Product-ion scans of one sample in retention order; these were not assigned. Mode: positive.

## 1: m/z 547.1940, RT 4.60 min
93.0655 <8%>
125.0966 <12%>
157.0840 <7%>
233.0726 <20%>
233.1108 <7%>
327.2091 <8%>
334.1710 <7%>
336.1981 <8%>
336.2251 <7%>
337.1031 <100%>
338.0977 <13%>
406.2268 <8%>
451.3396 <7%>
544.3607 <7%>

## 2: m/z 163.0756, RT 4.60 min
105.0327 <35%>
163.0724 <100%>

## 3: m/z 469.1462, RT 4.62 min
100.0601 <25%>
107.0871 <33%>
170.1183 <25%>
177.0944 <26%>
205.2006 <27%>
227.1302 <30%>
231.1344 <28%>
248.9686 <25%>
261.1045 <100%>
279.1521 <25%>
292.1327 <31%>
293.1802 <32%>
351.2111 <27%>
467.2630 <32%>

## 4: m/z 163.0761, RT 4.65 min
91.0466 <45%>
105.0283 <100%>
145.0589 <9%>

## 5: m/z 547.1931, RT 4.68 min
143.0919 <8%>
233.0799 <28%>
262.1068 <8%>
294.1322 <8%>
305.1956 <10%>
309.1482 <10%>
323.2231 <11%>
335.1955 <10%>
337.1010 <100%>
338.1118 <22%>
391.1975 <10%>
414.2588 <9%>
449.2490 <9%>
545.2349 <10%>

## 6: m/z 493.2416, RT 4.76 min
95.0534 <70%>
209.0806 <70%>
213.0201 <66%>
232.1773 <83%>
235.1002 <63%>
244.0602 <61%>
249.1110 <62%>
253.1299 <100%>
259.1705 <66%>
281.1781 <80%>
433.2711 <69%>
477.3192 <64%>
490.1332 <88%>
491.3046 <92%>

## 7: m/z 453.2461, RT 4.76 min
137.9285 <9%>
171.1061 <10%>
184.1308 <9%>
218.1132 <9%>
235.0681 <10%>
295.2013 <13%>
357.2395 <9%>
377.2096 <9%>
433.3004 <9%>
436.2812 <15%>
451.1224 <9%>
451.2676 <28%>
451.3489 <9%>
453.2479 <100%>

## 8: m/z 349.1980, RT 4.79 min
121.0898 <28%>
169.0781 <19%>
179.1804 <17%>
188.1333 <22%>
247.0749 <25%>
277.1792 <19%>
289.1783 <18%>
291.1723 <23%>
295.2379 <16%>
332.1019 <19%>
333.1637 <17%>
333.3096 <16%>
347.1823 <37%>
349.1940 <100%>

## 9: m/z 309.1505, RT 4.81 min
97.0362 <22%>
105.0635 <16%>
107.0482 <17%>
107.0787 <19%>
121.1047 <24%>
133.0652 <17%>
161.0897 <18%>
179.1538 <16%>
194.0983 <15%>
201.0288 <17%>
214.1183 <16%>
291.2014 <50%>
307.1478 <18%>
309.1464 <100%>

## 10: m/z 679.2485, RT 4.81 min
195.1236 <4%>
223.1025 <4%>
268.1004 <3%>
337.0354 <5%>
337.1039 <54%>
338.0083 <5%>
338.1030 <11%>
339.1008 <4%>
353.2291 <5%>
365.0572 <8%>
365.1380 <100%>
365.2050 <3%>
366.1386 <35%>
367.1342 <5%>

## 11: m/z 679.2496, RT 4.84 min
231.1803 <6%>
335.1776 <8%>
335.2232 <6%>
337.0321 <7%>
337.0992 <31%>
338.0939 <19%>
351.1631 <7%>
365.1372 <100%>
365.1953 <13%>
366.1406 <24%>
367.1388 <7%>
367.1961 <11%>
641.3845 <6%>
677.3037 <7%>

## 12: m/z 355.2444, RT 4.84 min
183.1046 <34%>
195.0763 <28%>
198.1492 <25%>
199.0891 <26%>
201.1429 <24%>
222.0641 <27%>
227.0277 <28%>
235.0915 <36%>
242.1083 <22%>
249.1915 <26%>
260.0747 <27%>
271.1384 <27%>
353.1710 <72%>
353.2294 <100%>

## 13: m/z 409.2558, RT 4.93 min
121.8431 <9%>
160.1095 <11%>
195.1129 <10%>
219.1773 <8%>
249.1286 <10%>
255.0434 <9%>
290.1690 <8%>
335.1884 <9%>
353.1966 <11%>
372.1942 <9%>
375.3141 <12%>
394.2462 <18%>
407.2239 <12%>
409.2580 <100%>

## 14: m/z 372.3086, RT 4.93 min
90.0544 <100%>
105.0732 <46%>
115.0762 <38%>
149.0594 <69%>
153.1341 <37%>
165.1619 <35%>
167.1368 <41%>
228.1763 <38%>
230.1331 <99%>
277.1708 <44%>
294.2020 <37%>
352.2597 <46%>
355.2024 <42%>
357.1687 <38%>

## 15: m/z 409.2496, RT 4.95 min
182.0852 <20%>
195.1246 <27%>
197.1381 <22%>
205.1245 <37%>
205.1536 <22%>
266.1401 <22%>
268.0820 <27%>
279.1394 <19%>
367.1587 <23%>
375.3154 <52%>
393.3461 <31%>
405.3273 <20%>
407.3058 <37%>
409.2469 <100%>

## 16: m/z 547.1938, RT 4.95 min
134.0919 <8%>
171.1014 <8%>
178.0888 <8%>
232.2627 <9%>
233.0765 <45%>
266.9999 <8%>
311.1678 <8%>
337.1023 <100%>
338.0781 <13%>
338.1117 <21%>
339.1827 <10%>
493.3151 <9%>
545.2834 <14%>
545.3566 <11%>

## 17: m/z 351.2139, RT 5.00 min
111.0852 <21%>
123.1071 <16%>
173.1387 <16%>
181.1159 <20%>
193.1238 <19%>
197.0912 <20%>
225.1146 <14%>
248.1377 <17%>
252.3177 <14%>
259.1064 <18%>
297.2425 <19%>
330.1848 <20%>
348.7338 <25%>
351.2100 <100%>

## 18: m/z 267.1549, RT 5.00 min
95.0489 <22%>
113.0936 <21%>
121.1016 <16%>
123.0793 <16%>
123.1145 <26%>
139.1163 <17%>
143.0676 <17%>
165.1207 <20%>
206.1128 <12%>
209.0996 <26%>
249.1453 <24%>
250.0242 <7%>
251.2216 <13%>
267.1565 <100%>

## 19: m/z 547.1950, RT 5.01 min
179.1070 <7%>
227.1303 <11%>
233.0771 <17%>
240.1766 <9%>
335.2191 <8%>
337.0388 <8%>
337.1044 <100%>
338.1028 <22%>
339.1132 <7%>
391.9446 <9%>
407.6642 <7%>
514.2776 <8%>
545.3002 <11%>
545.3574 <8%>

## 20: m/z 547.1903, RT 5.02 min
99.0439 <10%>
232.9655 <7%>
233.0799 <24%>
250.0758 <6%>
266.1258 <6%>
267.1764 <8%>
268.1516 <6%>
275.2033 <6%>
307.0828 <8%>
335.1960 <7%>
336.8711 <6%>
337.1031 <100%>
338.1006 <15%>
545.3461 <6%>

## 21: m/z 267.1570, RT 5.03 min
95.0923 <84%>
179.1434 <94%>
209.0857 <66%>
210.0987 <51%>
211.1128 <67%>
221.1998 <63%>
238.2193 <100%>
240.2067 <56%>
249.1575 <27%>
263.0676 <66%>

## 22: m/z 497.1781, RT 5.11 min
137.1075 <5%>
227.1307 <6%>
233.0788 <17%>
261.1761 <6%>
356.2327 <8%>
381.0686 <5%>
437.1729 <6%>
461.2417 <6%>
463.3543 <7%>
477.2936 <6%>
481.2633 <7%>
494.2598 <5%>
495.3120 <8%>
497.1724 <100%>

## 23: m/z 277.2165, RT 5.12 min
95.0824 <35%>
107.0889 <47%>
108.0590 <35%>
111.1145 <44%>
123.1168 <36%>
133.1035 <25%>
153.1307 <42%>
161.1255 <32%>
179.0112 <23%>
179.1462 <29%>
181.0455 <38%>
221.1418 <26%>
259.2034 <54%>
261.2161 <100%>

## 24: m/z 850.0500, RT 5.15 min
248.8849 <9%>
271.0432 <9%>
275.1246 <9%>
290.0223 <10%>
311.0851 <9%>
319.9360 <13%>
539.2849 <10%>
675.9506 <11%>
675.9879 <9%>
795.4260 <9%>
807.8572 <12%>
808.0027 <100%>
808.9949 <16%>
850.0623 <50%>

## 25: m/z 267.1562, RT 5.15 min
123.1144 <21%>
143.0701 <12%>
153.1087 <16%>
155.1090 <14%>
159.0988 <13%>
172.9927 <10%>
189.0972 <11%>
239.1524 <11%>
248.2494 <12%>
249.0937 <12%>
249.2070 <23%>
251.1635 <13%>
265.1506 <10%>
267.1538 <100%>

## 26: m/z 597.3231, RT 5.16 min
177.1113 <7%>
183.0714 <6%>
240.1287 <5%>
277.0829 <5%>
291.2156 <5%>
353.2324 <8%>
409.2135 <10%>
410.2267 <6%>
415.1682 <5%>
437.2249 <7%>
577.3030 <8%>
595.3004 <10%>
595.3361 <7%>
597.3165 <100%>

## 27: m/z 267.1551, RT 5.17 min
123.1131 <11%>
169.1209 <7%>
192.1409 <8%>
197.1086 <6%>
203.0322 <15%>
213.1590 <9%>
221.1114 <7%>
249.1802 <4%>
250.1808 <9%>
267.1558 <100%>

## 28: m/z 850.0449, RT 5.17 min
274.9750 <10%>
300.9536 <10%>
479.2740 <13%>
482.9827 <11%>
505.2538 <10%>
517.2870 <14%>
537.2843 <16%>
665.3173 <10%>
675.9820 <15%>
675.9987 <16%>
807.9907 <100%>
809.0048 <11%>
848.4093 <13%>
850.0556 <47%>

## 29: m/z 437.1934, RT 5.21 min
81.0719 <45%>
133.0409 <50%>
151.0566 <40%>
175.1145 <48%>
183.1054 <44%>
217.1400 <39%>
221.0859 <43%>
259.1750 <43%>
267.1270 <39%>
293.1597 <48%>
371.1775 <38%>
419.2618 <44%>
435.1962 <42%>
435.2594 <100%>

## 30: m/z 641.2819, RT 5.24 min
143.1139 <19%>
197.1139 <19%>
227.1358 <35%>
293.1331 <17%>
293.1682 <19%>
297.1967 <17%>
318.2091 <17%>
337.0817 <17%>
453.1354 <17%>
453.1795 <32%>
471.1807 <21%>
624.3820 <18%>
639.3455 <30%>
641.2779 <100%>

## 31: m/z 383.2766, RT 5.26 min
104.0759 <32%>
173.1374 <28%>
243.2042 <25%>
261.2215 <100%>
262.1998 <26%>
279.2099 <44%>
279.2592 <31%>
293.2044 <46%>
305.1313 <29%>
365.2726 <46%>
367.2141 <36%>
367.2437 <44%>
381.1298 <40%>
383.2794 <45%>

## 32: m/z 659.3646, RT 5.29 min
227.1294 <57%>
249.0476 <35%>
249.1427 <30%>
318.2866 <100%>
321.2116 <28%>
335.2137 <66%>
345.1365 <29%>
345.1616 <42%>
347.1885 <56%>
369.1891 <42%>
403.2043 <30%>
453.2475 <42%>
455.2050 <33%>
657.3509 <29%>

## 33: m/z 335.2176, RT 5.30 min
123.0104 <6%>
126.0242 <6%>
140.1043 <8%>
163.0716 <6%>
163.1137 <7%>
179.1855 <4%>
197.0530 <5%>
216.1172 <5%>
231.0512 <4%>
233.1167 <5%>
247.0806 <6%>
305.2159 <5%>
333.2900 <5%>
335.2162 <100%>

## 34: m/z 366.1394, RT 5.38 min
162.1009 <90%>
178.0828 <65%>
208.1077 <100%>
243.0678 <97%>
244.1096 <75%>
249.0533 <74%>
276.1891 <67%>
294.2111 <71%>
305.1900 <71%>
316.1894 <71%>
347.2452 <74%>
349.2376 <67%>
349.2740 <68%>
357.2250 <69%>

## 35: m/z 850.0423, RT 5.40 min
184.0688 <19%>
427.1991 <10%>
507.2967 <11%>
511.2510 <11%>
532.2637 <11%>
537.2713 <19%>
543.9755 <12%>
675.9374 <17%>
675.9789 <20%>
677.0104 <10%>
807.8838 <16%>
807.9990 <100%>
808.9976 <26%>
850.0450 <51%>

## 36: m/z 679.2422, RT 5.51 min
243.1023 <3%>
337.1035 <65%>
338.1089 <11%>
353.1766 <3%>
364.9677 <3%>
365.0730 <7%>
365.1318 <100%>
366.1400 <20%>
366.2328 <3%>
367.1516 <5%>
367.2107 <4%>
367.2483 <3%>
677.3639 <4%>
677.4062 <6%>

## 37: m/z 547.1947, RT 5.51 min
165.0535 <6%>
190.1149 <6%>
223.1077 <5%>
233.0796 <14%>
261.0473 <5%>
293.1814 <8%>
337.0457 <9%>
337.1038 <100%>
337.2417 <8%>
338.0996 <19%>
359.2580 <6%>
386.1979 <9%>
545.2965 <10%>
545.3242 <9%>

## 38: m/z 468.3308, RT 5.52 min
111.0726 <19%>
160.0483 <19%>
166.0372 <21%>
277.2085 <22%>
344.1442 <20%>
352.2563 <19%>
370.2145 <20%>
394.2269 <21%>
433.2905 <25%>
434.2877 <30%>
451.3058 <42%>
453.2953 <29%>
466.3269 <38%>
468.3241 <100%>

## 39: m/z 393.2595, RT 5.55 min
87.0370 <28%>
93.0720 <24%>
180.1483 <21%>
187.1440 <20%>
196.1219 <20%>
199.1537 <22%>
202.1136 <22%>
205.1100 <23%>
251.0810 <27%>
277.1568 <23%>
283.1338 <30%>
300.2321 <21%>
335.1546 <33%>
393.2570 <100%>

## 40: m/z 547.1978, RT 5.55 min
209.1124 <7%>
211.1454 <4%>
227.0641 <4%>
233.0779 <20%>
241.0901 <5%>
306.2176 <4%>
337.1023 <100%>
338.1079 <21%>
339.1183 <5%>
544.2869 <5%>
544.3291 <4%>
545.3109 <16%>
545.3560 <5%>
545.4140 <5%>

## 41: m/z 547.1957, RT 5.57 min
97.1027 <10%>
98.9842 <9%>
184.0792 <8%>
233.0341 <11%>
233.0749 <21%>
337.1012 <100%>
337.2332 <44%>
338.1068 <19%>
339.0421 <9%>
339.0865 <10%>
373.2265 <9%>
529.3604 <11%>
545.2992 <16%>
545.3242 <22%>

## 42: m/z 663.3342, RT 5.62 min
184.1472 <8%>
263.0996 <10%>
327.1554 <8%>
337.0417 <14%>
337.1053 <100%>
350.1939 <9%>
351.2020 <10%>
353.0827 <10%>
353.1013 <9%>
365.1306 <15%>
389.1910 <8%>
511.3328 <8%>
533.2451 <8%>
661.3819 <19%>

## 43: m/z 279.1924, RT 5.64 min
95.0802 <45%>
97.0596 <45%>
109.1023 <100%>
136.1260 <50%>
137.1315 <70%>
141.1280 <55%>
149.0211 <40%>
175.1435 <50%>
182.1591 <59%>
210.1535 <40%>
245.2201 <49%>
250.1742 <50%>
259.1623 <45%>
263.2075 <52%>

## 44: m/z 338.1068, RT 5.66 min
93.0771 <4%>
125.0974 <2%>
141.0869 <2%>
141.1279 <2%>
181.0408 <2%>
181.0671 <4%>
236.2140 <2%>
275.8696 <2%>
316.1566 <3%>
319.0460 <3%>
321.2443 <3%>
321.2816 <2%>
336.3068 <2%>
338.1084 <100%>

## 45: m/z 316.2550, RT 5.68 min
95.0877 <2%>
105.0332 <12%>
106.0348 <3%>
149.0076 <3%>
149.0588 <100%>
150.0644 <11%>
181.1574 <3%>
187.1111 <2%>
187.1546 <3%>
275.2650 <2%>
279.2329 <16%>
280.2276 <5%>
281.2422 <2%>
297.2397 <6%>

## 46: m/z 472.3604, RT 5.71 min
97.0626 <11%>
109.0936 <12%>
130.1350 <11%>
167.0712 <14%>
177.0923 <11%>
236.1478 <72%>
238.1389 <15%>
283.1693 <15%>
387.1496 <13%>
405.1423 <14%>
423.1770 <11%>
455.2902 <12%>
470.3751 <34%>
472.3594 <100%>

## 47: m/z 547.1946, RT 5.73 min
176.1001 <10%>
227.1228 <10%>
229.1562 <12%>
233.0786 <28%>
237.2175 <18%>
255.2321 <25%>
260.1292 <9%>
279.1620 <10%>
295.2260 <11%>
337.1072 <100%>
338.1031 <27%>
339.1125 <10%>
545.3040 <14%>
545.3594 <24%>

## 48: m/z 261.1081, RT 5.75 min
92.0450 <6%>
125.1003 <6%>
176.0703 <5%>
188.1044 <2%>
195.1369 <4%>
198.1935 <5%>
216.1968 <7%>
237.9374 <7%>
259.0695 <6%>
259.1780 <7%>
259.2049 <6%>
261.1069 <100%>

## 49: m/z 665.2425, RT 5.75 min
163.0718 <5%>
335.9579 <4%>
337.0298 <3%>
337.1042 <78%>
338.1092 <12%>
339.1064 <5%>
349.1979 <4%>
351.1203 <100%>
352.1185 <28%>
352.1747 <3%>
602.4119 <4%>
631.4134 <3%>
663.3696 <5%>
663.4595 <5%>

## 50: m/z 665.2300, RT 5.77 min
243.0982 <9%>
337.1011 <92%>
338.1049 <22%>
349.2495 <9%>
351.1176 <100%>
352.1177 <20%>
353.2235 <10%>
365.1396 <9%>
391.1844 <8%>
419.1788 <8%>
424.2583 <10%>
439.2326 <8%>
663.3663 <14%>
663.4026 <11%>

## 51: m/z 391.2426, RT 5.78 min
121.0267 <22%>
149.0296 <20%>
163.0621 <16%>
175.1092 <23%>
259.2062 <19%>
263.2321 <24%>
311.1158 <18%>
315.2106 <16%>
351.2558 <17%>
351.3198 <19%>
355.3088 <17%>
361.2323 <19%>
389.2213 <21%>
391.2434 <100%>

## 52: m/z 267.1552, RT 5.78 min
81.0731 <16%>
123.1099 <13%>
127.1154 <16%>
149.0655 <15%>
149.0866 <11%>
153.0901 <10%>
205.1957 <10%>
223.0965 <10%>
223.1669 <12%>
223.2062 <32%>
248.2363 <9%>
265.1174 <9%>
265.2813 <11%>
267.1569 <100%>

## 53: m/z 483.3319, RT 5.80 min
118.0718 <23%>
155.1053 <20%>
159.1083 <20%>
227.1073 <20%>
291.1513 <26%>
313.2844 <45%>
356.2415 <29%>
420.3088 <22%>
429.2780 <41%>
429.3102 <32%>
447.3017 <41%>
448.3052 <24%>
465.3147 <100%>
466.3142 <38%>

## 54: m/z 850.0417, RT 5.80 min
184.0792 <12%>
291.1857 <12%>
299.9109 <14%>
324.0959 <9%>
496.9453 <11%>
523.9258 <12%>
557.3837 <11%>
635.9437 <10%>
807.4752 <10%>
808.0028 <100%>
808.8906 <11%>
808.9581 <35%>
847.5464 <11%>
850.0446 <41%>

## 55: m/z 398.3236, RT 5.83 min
85.0292 <14%>
111.0798 <16%>
149.0493 <10%>
159.0816 <13%>
211.0718 <13%>
247.2305 <12%>
251.1344 <10%>
296.2411 <10%>
307.2318 <11%>
311.1801 <18%>
371.2817 <11%>
378.1934 <11%>
396.2272 <9%>
398.3281 <100%>

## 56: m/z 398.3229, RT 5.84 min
100.0721 <68%>
121.1031 <70%>
139.1214 <100%>
167.1256 <77%>
169.1046 <68%>
179.0052 <73%>
229.1548 <100%>
263.0544 <80%>
271.1836 <84%>
299.1519 <72%>
306.2447 <67%>
339.2445 <73%>
373.1726 <67%>
396.2543 <88%>

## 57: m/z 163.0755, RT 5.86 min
105.0367 <35%>
163.0744 <100%>

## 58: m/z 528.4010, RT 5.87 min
162.1171 <8%>
173.1122 <8%>
191.1205 <11%>
206.1162 <12%>
207.1239 <23%>
208.1376 <29%>
209.0764 <10%>
229.1171 <8%>
233.0523 <11%>
239.1744 <8%>
261.1193 <12%>
292.2052 <8%>
467.2296 <8%>
528.4047 <100%>

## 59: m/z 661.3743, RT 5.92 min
137.1355 <7%>
196.1257 <7%>
254.2020 <6%>
279.1983 <6%>
335.1857 <7%>
337.1071 <9%>
349.2344 <7%>
363.2210 <11%>
363.2438 <8%>
365.1346 <100%>
366.1372 <14%>
367.1395 <13%>
659.3436 <7%>
659.3784 <11%>

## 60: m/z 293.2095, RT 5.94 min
97.0705 <14%>
104.0737 <9%>
105.0731 <11%>
119.0876 <13%>
126.0894 <10%>
151.0768 <9%>
183.1272 <9%>
233.0872 <8%>
247.2166 <14%>
259.1465 <17%>
262.1804 <8%>
277.1394 <10%>
277.2182 <11%>
293.2061 <100%>

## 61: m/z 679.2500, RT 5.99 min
334.1914 <2%>
335.2114 <3%>
337.1034 <100%>
338.1075 <17%>
339.1091 <4%>
363.2186 <2%>
365.0226 <2%>
365.1331 <82%>
366.1408 <17%>
367.1184 <2%>
367.1495 <3%>
371.1320 <2%>
664.4877 <1%>
677.4266 <1%>

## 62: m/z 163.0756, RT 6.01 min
105.0359 <41%>
106.0412 <6%>
106.9030 <10%>
122.0850 <11%>
163.0775 <100%>

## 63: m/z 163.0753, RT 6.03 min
105.0360 <60%>
163.0764 <100%>

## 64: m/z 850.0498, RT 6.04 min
184.0642 <8%>
245.9368 <10%>
249.1126 <10%>
299.9240 <14%>
317.9302 <13%>
348.9497 <10%>
655.9422 <9%>
675.9847 <31%>
807.9675 <100%>
808.0061 <99%>
808.9302 <9%>
808.9910 <27%>
809.7894 <9%>
850.0514 <59%>

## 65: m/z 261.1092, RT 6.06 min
91.0555 <9%>
95.0872 <12%>
110.0611 <10%>
123.0737 <13%>
135.1130 <15%>
139.1091 <10%>
144.1207 <12%>
162.1347 <9%>
165.1420 <14%>
165.1607 <9%>
219.2174 <9%>
245.2298 <49%>
257.1252 <11%>
261.1061 <100%>

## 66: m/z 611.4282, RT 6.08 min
181.1378 <10%>
225.1637 <8%>
267.1558 <18%>
268.1594 <12%>
269.1096 <8%>
293.2100 <10%>
296.2209 <8%>
309.2755 <11%>
317.1357 <12%>
317.2122 <100%>
318.2141 <20%>
333.3030 <11%>
351.2981 <10%>
366.1420 <11%>

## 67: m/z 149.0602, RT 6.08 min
105.0311 <23%>
149.0602 <100%>

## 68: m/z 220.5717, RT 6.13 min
99.0741 <18%>
105.0361 <100%>
106.0357 <8%>
163.0762 <35%>
215.0263 <15%>

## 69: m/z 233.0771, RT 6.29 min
105.0297 <7%>
215.0199 <3%>
233.0748 <100%>

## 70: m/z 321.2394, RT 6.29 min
89.0509 <21%>
147.1180 <20%>
151.0808 <17%>
151.1004 <34%>
154.9809 <16%>
165.1200 <19%>
207.1349 <24%>
261.1007 <17%>
300.0274 <18%>
300.0658 <17%>
319.1653 <16%>
319.2054 <79%>
319.2892 <27%>
321.2376 <100%>

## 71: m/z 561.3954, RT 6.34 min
133.0888 <6%>
171.1042 <4%>
189.1060 <7%>
227.1263 <22%>
228.1319 <3%>
371.2419 <24%>
372.2486 <6%>
397.2213 <8%>
398.2267 <4%>
415.2354 <18%>
541.3412 <16%>
542.3367 <4%>
559.3124 <3%>
561.3958 <100%>

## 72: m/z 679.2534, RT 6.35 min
163.0798 <4%>
211.1261 <4%>
261.1075 <8%>
319.1810 <5%>
319.2163 <9%>
320.2314 <8%>
337.1021 <39%>
338.1164 <6%>
365.1312 <100%>
366.1287 <25%>
381.1270 <9%>
382.1292 <7%>
518.4003 <8%>
677.4393 <23%>

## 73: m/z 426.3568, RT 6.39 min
85.0872 <9%>
113.0652 <11%>
165.0773 <7%>
171.0661 <12%>
177.1474 <7%>
179.1612 <8%>
207.1016 <8%>
211.1619 <7%>
285.1981 <8%>
301.0373 <9%>
385.2315 <9%>
407.3370 <27%>
424.3308 <8%>
426.3553 <100%>

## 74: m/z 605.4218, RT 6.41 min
133.0811 <11%>
311.2558 <5%>
319.1794 <4%>
319.2234 <7%>
320.2186 <5%>
365.1312 <8%>
391.3366 <4%>
445.3091 <5%>
445.3551 <9%>
446.3299 <7%>
602.3570 <9%>
603.3314 <10%>
603.4248 <7%>
605.4177 <100%>

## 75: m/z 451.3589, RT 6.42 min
89.0638 <22%>
99.0451 <23%>
99.1160 <25%>
133.0848 <58%>
177.0636 <24%>
177.1118 <74%>
221.1408 <48%>
233.0709 <27%>
239.1008 <25%>
283.1704 <75%>
284.1706 <22%>
327.1685 <22%>
449.2287 <30%>
451.3535 <100%>

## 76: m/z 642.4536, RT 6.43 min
113.1382 <8%>
118.0748 <6%>
133.0892 <19%>
236.1478 <58%>
314.2809 <8%>
406.2474 <18%>
454.3453 <8%>
472.3625 <27%>
625.4214 <12%>
639.3392 <12%>
639.4180 <37%>
640.3445 <9%>
640.4152 <24%>
642.4453 <100%>

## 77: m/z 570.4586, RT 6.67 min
89.0574 <5%>
103.0402 <5%>
127.1535 <5%>
133.0786 <8%>
177.1134 <10%>
195.1165 <4%>
221.1358 <5%>
371.2264 <8%>
509.3930 <8%>
510.4056 <6%>
553.4281 <29%>
554.4253 <7%>
555.4390 <5%>
570.4532 <100%>

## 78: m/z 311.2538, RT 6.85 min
97.0632 <5%>
199.1750 <6%>
203.1785 <5%>
205.0511 <5%>
227.1965 <4%>
257.1468 <4%>
267.2199 <4%>
267.2681 <5%>
281.1717 <4%>
288.0994 <2%>
291.2650 <4%>
293.2180 <3%>
309.2286 <4%>
311.2517 <100%>

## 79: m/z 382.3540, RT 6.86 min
95.0880 <13%>
121.1001 <13%>
133.1032 <21%>
145.1024 <15%>
157.0977 <22%>
159.1220 <33%>
163.1479 <12%>
213.1745 <12%>
221.2199 <11%>
241.1922 <12%>
255.1247 <12%>
255.2098 <16%>
325.2853 <13%>
382.3539 <100%>

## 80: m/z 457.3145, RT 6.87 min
159.1199 <2%>
251.1893 <2%>
299.1783 <2%>
379.1004 <2%>
399.3048 <3%>
413.3015 <2%>
438.3253 <3%>
438.3621 <4%>
439.3565 <2%>
440.3423 <2%>
441.2921 <3%>
441.3286 <2%>
455.3599 <4%>
457.3166 <100%>

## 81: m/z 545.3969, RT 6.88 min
175.1029 <2%>
201.1367 <2%>
227.1168 <2%>
232.1672 <2%>
245.1319 <2%>
253.2724 <2%>
275.1194 <2%>
319.0918 <2%>
337.1010 <3%>
487.3523 <2%>
542.4336 <2%>
543.3530 <2%>
543.3962 <3%>
545.3937 <100%>

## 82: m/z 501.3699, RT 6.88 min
117.0886 <2%>
135.0871 <1%>
162.0718 <1%>
175.1373 <3%>
177.1138 <2%>
187.0767 <1%>
264.2644 <1%>
293.2487 <1%>
353.2355 <1%>
427.1764 <1%>
456.3204 <1%>
482.4029 <1%>
499.3518 <3%>
501.3701 <100%>

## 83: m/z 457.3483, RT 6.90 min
189.1603 <3%>
207.1735 <12%>
208.1735 <2%>
229.1533 <4%>
230.1665 <2%>
233.1392 <3%>
239.1499 <2%>
247.1719 <4%>
413.2792 <2%>
437.3434 <4%>
440.3424 <2%>
455.3004 <6%>
455.3580 <16%>
457.3457 <100%>

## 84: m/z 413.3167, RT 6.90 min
75.9049 <74%>
119.0673 <58%>
121.0668 <69%>
143.1034 <62%>
159.1138 <100%>
161.1329 <55%>
177.1266 <58%>
205.1289 <57%>
243.1196 <57%>
245.2366 <70%>
271.1991 <81%>
302.2886 <61%>
369.3538 <80%>
411.2746 <99%>

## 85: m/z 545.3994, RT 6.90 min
95.0916 <3%>
200.1348 <2%>
201.1296 <2%>
263.0459 <3%>
337.1077 <6%>
338.0763 <3%>
375.1763 <4%>
405.2849 <2%>
433.2033 <3%>
487.2428 <4%>
487.3067 <8%>
488.3016 <4%>
543.3898 <4%>
545.3987 <100%>

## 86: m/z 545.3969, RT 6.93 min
178.1264 <3%>
263.0425 <4%>
319.1111 <6%>
337.0734 <3%>
337.1086 <5%>
375.1734 <4%>
487.2806 <3%>
487.3002 <3%>
487.3636 <3%>
488.2981 <3%>
525.3710 <3%>
543.3517 <3%>
543.4125 <3%>
545.3944 <100%>

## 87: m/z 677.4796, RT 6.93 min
193.1090 <2%>
195.1011 <4%>
236.1553 <4%>
242.1343 <3%>
311.2643 <2%>
320.1964 <3%>
337.1014 <9%>
338.1054 <7%>
355.2794 <9%>
365.1348 <24%>
366.1380 <7%>
675.3793 <4%>
675.4488 <3%>
677.4822 <100%>

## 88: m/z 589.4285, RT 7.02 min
175.0862 <6%>
175.1452 <5%>
210.1083 <5%>
277.2109 <5%>
279.2321 <4%>
309.1079 <4%>
369.2299 <4%>
411.3257 <8%>
411.3701 <9%>
446.3276 <6%>
489.3330 <4%>
586.5117 <7%>
587.3815 <5%>
589.4295 <100%>

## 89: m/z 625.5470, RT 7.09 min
115.0870 <17%>
179.1074 <7%>
256.2663 <7%>
277.1960 <8%>
277.2264 <7%>
295.2266 <9%>
311.2525 <8%>
337.1069 <14%>
365.2541 <7%>
365.3190 <20%>
366.2881 <14%>
383.3021 <7%>
383.3287 <8%>
625.5439 <100%>

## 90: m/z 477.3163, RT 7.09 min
89.0612 <22%>
101.0604 <22%>
133.0542 <17%>
149.0755 <17%>
177.1098 <26%>
240.1404 <18%>
247.1420 <18%>
283.1709 <40%>
285.2799 <20%>
309.1783 <20%>
335.2059 <58%>
461.3743 <18%>
475.3158 <27%>
477.3216 <100%>

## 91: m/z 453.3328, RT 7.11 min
83.0888 <8%>
95.0530 <8%>
205.1518 <22%>
233.1573 <11%>
239.1406 <10%>
247.1530 <11%>
383.3311 <9%>
435.3445 <23%>
435.3776 <18%>
436.3814 <14%>
450.6749 <8%>
451.2601 <96%>
451.3647 <9%>
453.3372 <100%>

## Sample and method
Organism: Homo sapiens
Acquired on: maXis
Preparation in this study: Swabs extracted with 80% methanol containing sulfamethazine, sonicated, incubated, lyophilised; reverse-phase C18 LC-MS/MS on a maXis II QTOF, positive electrospray.
Study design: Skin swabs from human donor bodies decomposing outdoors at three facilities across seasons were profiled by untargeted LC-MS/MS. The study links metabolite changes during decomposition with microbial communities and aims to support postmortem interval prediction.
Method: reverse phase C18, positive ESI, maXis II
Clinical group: deceased
Extract: 80% methanol
Treatment: decomposition of donor body outdoors
Material: skin swab
Dataset: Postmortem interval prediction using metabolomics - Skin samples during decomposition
